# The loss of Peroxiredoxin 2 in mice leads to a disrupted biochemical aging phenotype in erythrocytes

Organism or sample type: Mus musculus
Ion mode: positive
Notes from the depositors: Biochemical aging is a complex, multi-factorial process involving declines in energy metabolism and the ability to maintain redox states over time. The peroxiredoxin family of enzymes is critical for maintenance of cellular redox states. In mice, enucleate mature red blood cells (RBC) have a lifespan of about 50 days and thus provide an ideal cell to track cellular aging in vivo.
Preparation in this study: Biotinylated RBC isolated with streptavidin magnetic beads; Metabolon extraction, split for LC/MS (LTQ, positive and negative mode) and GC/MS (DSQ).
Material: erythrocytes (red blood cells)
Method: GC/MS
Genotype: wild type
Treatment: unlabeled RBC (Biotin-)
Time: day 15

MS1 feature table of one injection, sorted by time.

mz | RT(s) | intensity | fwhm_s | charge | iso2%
128.4 | 182 | 2.6e5 | 2 | - | -
230.8 | 182 | 9.1e4 | 1 | - | -
281.2 | 182 | 2.2e5 | 1 | 1 | -
203.2 | 183 | 2.6e5 | 1 | - | -
214.8 | 183 | 1.2e5 | 2 | - | -
281.7 | 184 | 6.0e4 | 1 | - | -
283.1 | 184 | 6.6e4 | 3 | - | -
282.2 | 184 | 1.1e5 | 2 | - | -
241.3 | 184 | 1.4e5 | 3 | - | -
114.3 | 184 | 1.1e5 | 2 | - | -
64.7 | 185 | 6.1e4 | 1 | - | -
128.7 | 185 | 1.0e5 | 3 | - | -
142.0 | 185 | 7.3e4 | 3 | - | -
142.5 | 186 | 1.3e5 | 1 | - | -
240.5 | 186 | 7.1e4 | 5 | - | -
158.2 | 186 | 1.0e5 | 2 | - | -
66.1 | 186 | 2.2e5 | 1 | - | -
166.0 | 186 | 1.8e5 | 1 | 1 | 12
160.3 | 186 | 7.5e4 | 2 | - | -
119.4 | 187 | 1.1e5 | 2 | - | -
159.2 | 187 | 2.2e5 | 2 | - | -
142.4 | 187 | 1.9e5 | 2 | - | -
128.1 | 187 | 1.6e5 | 1 | - | -
127.3 | 187 | 7.5e4 | 1 | - | -
62.4 | 187 | 7.1e4 | 2 | - | -
114.1 | 187 | 6.4e4 | 1 | - | -
152.1 | 188 | 2.0e5 | 1 | - | -
206.6 | 189 | 1.6e5 | 2 | - | -
137.1 | 189 | 6.8e4 | 2 | - | -
176.2 | 189 | 1.1e5 | 3 | - | -
258.1 | 189 | 7.8e4 | 2 | - | -
134.1 | 189 | 7.2e4 | 3 | - | -
115.4 | 190 | 1.0e5 | 2 | - | -
145.3 | 190 | 2.6e5 | 2 | - | -
144.3 | 190 | 9.9e4 | 2 | - | -
118.8 | 190 | 7.8e4 | 1 | - | -
139.4 | 190 | 6.9e4 | 1 | - | -
137.1 | 191 | 2.5e5 | 1 | 1 | -
151.1 | 191 | 2.5e5 | 1 | - | -
65.2 | 191 | 2.4e5 | 2 | - | -
138.9 | 191 | 2.1e5 | 1 | - | -
130.3 | 191 | 2.0e5 | 1 | - | -
114.9 | 191 | 1.9e5 | 1 | - | -
67.0 | 191 | 1.5e5 | 2 | - | -
132.2 | 191 | 1.5e5 | 1 | - | -
105.1 | 191 | 1.5e5 | 1 | - | -
180.1 | 191 | 1.3e5 | 1 | - | -
95.0 | 191 | 1.2e5 | 1 | - | -
184.2 | 191 | 1.1e5 | 1 | - | -
122.9 | 191 | 9.0e4 | 2 | - | -
92.0 | 191 | 8.0e4 | 2 | - | -
61.1 | 191 | 7.8e4 | 2 | - | -
185.8 | 191 | 6.6e4 | 2 | - | -
94.1 | 191 | 6.3e4 | 1 | - | -
88.1 | 191 | 6.3e4 | 2 | - | -
93.2 | 191 | 1.9e5 | 2 | - | -
98.2 | 191 | 1.2e5 | 4 | - | -
282.2 | 191 | 9.6e4 | 4 | - | -
96.7 | 191 | 9.3e4 | 2 | - | -
60.6 | 191 | 8.7e4 | 3 | - | -
107.1 | 191 | 8.2e4 | 2 | - | -
108.8 | 191 | 6.6e4 | 2 | - | -
122.3 | 191 | 5.9e4 | 2 | - | -
265.0 | 191 | 6.1e4 | 3 | - | -
117.6 | 192 | 5.9e4 | 2 | - | -
94.5 | 192 | 6.5e4 | 1 | - | -
117.2 | 192 | 1.4e5 | 1 | - | -
176.8 | 193 | 7.0e4 | 2 | - | -
101.3 | 194 | 6.6e4 | 2 | - | -
92.7 | 194 | 6.2e4 | 1 | - | -
96.1 | 195 | 1.5e5 | 2 | - | -
66.9 | 195 | 7.9e4 | 2 | - | -
51.1 | 196 | 7.6e4 | 1 | - | -
177.2 | 196 | 1.1e5 | 1 | - | -
175.1 | 196 | 7.7e4 | 2 | - | -
170.0 | 197 | 1.3e5 | 2 | - | -
221.0 | 197 | 6.1e4 | 1 | - | -
157.4 | 197 | 6.1e4 | 3 | - | -
146.7 | 197 | 2.7e5 | 2 | - | -
117.1 | 197 | 2.1e5 | 1 | - | -
158.2 | 197 | 1.7e5 | 1 | - | -
71.0 | 197 | 1.3e5 | 3 | - | -
187.0 | 197 | 1.2e5 | 1 | - | -
116.2 | 197 | 1.0e5 | 2 | - | -
128.2 | 197 | 7.4e4 | 2 | - | -
93.1 | 197 | 6.3e4 | 7 | - | -
114.1 | 197 | 5.9e4 | 1 | - | -
87.1 | 198 | 9.7e4 | 2 | - | -
88.0 | 198 | 9.6e4 | 2 | - | -
54.1 | 198 | 7.4e4 | 2 | - | -
187.6 | 198 | 2.5e5 | 1 | - | -
203.6 | 198 | 1.1e5 | 2 | - | -
196.1 | 198 | 7.7e4 | 2 | - | -
241.9 | 198 | 6.9e4 | 3 | - | -
205.2 | 198 | 1.0e5 | 1 | - | -
204.2 | 199 | 1.7e5 | 2 | - | -
242.2 | 199 | 8.2e4 | 2 | - | -
113.1 | 199 | 6.5e4 | 3 | - | -
146.3 | 200 | 9.1e4 | 1 | - | -
99.1 | 201 | 1.8e5 | 1 | - | -
